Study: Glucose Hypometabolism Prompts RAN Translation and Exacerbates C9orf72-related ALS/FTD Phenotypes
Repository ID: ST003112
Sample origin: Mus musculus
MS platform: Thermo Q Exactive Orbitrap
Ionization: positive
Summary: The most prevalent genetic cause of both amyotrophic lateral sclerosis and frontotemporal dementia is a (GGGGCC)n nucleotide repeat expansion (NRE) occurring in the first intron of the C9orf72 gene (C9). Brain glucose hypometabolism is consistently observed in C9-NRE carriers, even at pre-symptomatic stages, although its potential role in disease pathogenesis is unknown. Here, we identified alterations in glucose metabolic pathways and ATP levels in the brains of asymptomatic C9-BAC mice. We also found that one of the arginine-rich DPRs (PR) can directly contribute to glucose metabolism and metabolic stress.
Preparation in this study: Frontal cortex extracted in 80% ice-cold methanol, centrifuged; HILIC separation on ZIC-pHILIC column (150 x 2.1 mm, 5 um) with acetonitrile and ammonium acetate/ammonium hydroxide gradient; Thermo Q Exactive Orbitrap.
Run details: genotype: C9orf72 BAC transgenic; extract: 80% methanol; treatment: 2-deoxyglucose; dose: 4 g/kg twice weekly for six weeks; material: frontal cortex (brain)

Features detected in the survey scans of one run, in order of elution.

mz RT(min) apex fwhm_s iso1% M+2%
213.093 13.27 4.7e4 138 - -
209.138 13.27 3.6e4 67 - -
386.046 13.29 5.6e5 14 12 -
727.121 13.29 2.3e5 10 22 -
442.041 13.29 6.7e4 12 - -
212.104 13.29 5.5e4 25 - -
749.102 13.29 5.0e4 10 - -
402.020 13.29 4.8e4 14 - -
462.040 13.29 4.2e4 16 - -
256.164 13.29 3.6e4 114 - -
189.152 13.32 1.1e5 14 - -
323.089 13.32 5.2e4 14 - -
205.154 13.32 4.0e4 39 - -
471.217 13.34 1.5e5 17 - -
329.073 13.34 1.0e5 14 - -
364.040 13.34 6.4e4 14 - -
624.093 13.34 4.4e4 11 - -
422.104 13.34 3.6e4 14 - -
194.084 13.36 2.2e5 88 - -
186.123 13.36 8.1e4 360 - -
214.098 13.36 6.9e4 90 - -
212.084 13.36 6.8e4 98 - -
212.086 13.36 6.7e4 33 - -
212.148 13.36 6.4e4 79 - -
262.050 13.36 5.9e4 20 - -
417.160 13.36 5.8e4 17 - -
165.113 13.36 4.4e4 321 - -
178.992 13.36 3.7e4 16 - -
210.169 13.38 5.0e4 135 - -
278.062 13.40 5.5e5 14 6 -
261.036 13.40 5.3e5 16 7 -
180.086 13.40 2.8e5 85 - -
195.122 13.40 2.2e5 86 - -
243.026 13.40 1.4e5 14 - -
225.015 13.40 9.6e4 12 - -
127.039 13.40 8.6e4 12 - -
366.095 13.40 5.9e4 14 - -
191.065 13.40 5.6e4 10 - -
212.104 13.40 5.2e4 38 - -
217.106 13.40 4.9e4 111 - -
383.216 13.40 4.6e4 101 - -
405.008 13.42 4.1e5 12 10 -
422.034 13.42 3.9e5 12 12 -
283.018 13.42 1.1e5 15 - -
567.060 13.42 5.0e4 12 - -
302.062 13.42 4.4e4 20 - -
215.094 13.42 3.5e4 99 - -
538.082 13.44 1.2e5 13 - -
589.042 13.44 1.2e5 13 - -
334.123 13.44 6.8e4 14 - -
359.084 13.46 4.5e5 11 12 -
351.067 13.46 4.0e4 14 - -
172.133 13.48 6.2e4 358 - -
193.143 13.52 1.1e5 348 - -
248.087 13.54 6.7e4 10 - -
400.243 13.57 8.6e4 70 - -
194.102 13.57 4.5e4 92 - -
488.189 13.59 2.2e5 13 24 -
120.102 13.59 1.4e5 233 - -
260.076 13.59 1.2e5 11 - -
214.070 13.59 5.9e4 13 - -
278.099 13.61 1.3e5 14 - -
302.053 13.61 4.4e4 11 - -
242.161 13.61 3.9e4 19 - -
151.096 13.63 4.8e5 433 - -
299.084 13.63 4.4e5 11 10 -
178.053 13.63 4.2e4 32 - -
315.057 13.63 3.9e4 9 - -
320.107 13.65 7.7e4 14 - -
321.066 13.65 4.1e4 9 - -
188.127 13.65 3.8e4 325 - -
174.112 13.71 4.0e4 326 - -
270.147 13.71 3.6e4 59 - -
305.000 13.71 3.5e4 12 - -
263.086 13.76 5.7e5 10 10 -
375.113 13.76 2.3e5 12 14 -
348.050 13.76 4.2e4 12 - -
212.086 13.80 5.3e4 23 - -
212.105 13.80 4.6e4 18 - -
519.177 13.82 6.7e4 66 - -
635.139 13.84 1.7e5 13 27 -
230.124 13.84 1.7e5 36 - -
176.037 13.84 8.4e4 14 - -
307.082 13.86 4.1e5 16 22 -
508.001 13.86 8.9e4 42 - -
306.092 13.86 6.9e4 13 - -
170.092 13.86 6.8e4 157 - -
340.079 13.86 4.4e4 12 - -
274.013 13.89 9.0e4 17 - -
249.071 13.91 2.5e5 12 10 -
158.164 13.91 3.8e4 58 - -
188.139 13.93 7.1e4 16 - -
347.228 13.93 4.3e4 16 - -
214.129 13.95 8.6e4 26 - -
509.153 13.97 4.0e4 14 - -
142.948 14.00 1.1e5 50 - -
189.134 14.02 4.7e5 21 8 -
330.072 14.04 6.3e4 55 - -
203.150 14.08 1.3e5 25 - -
183.974 14.11 5.5e4 50 - -
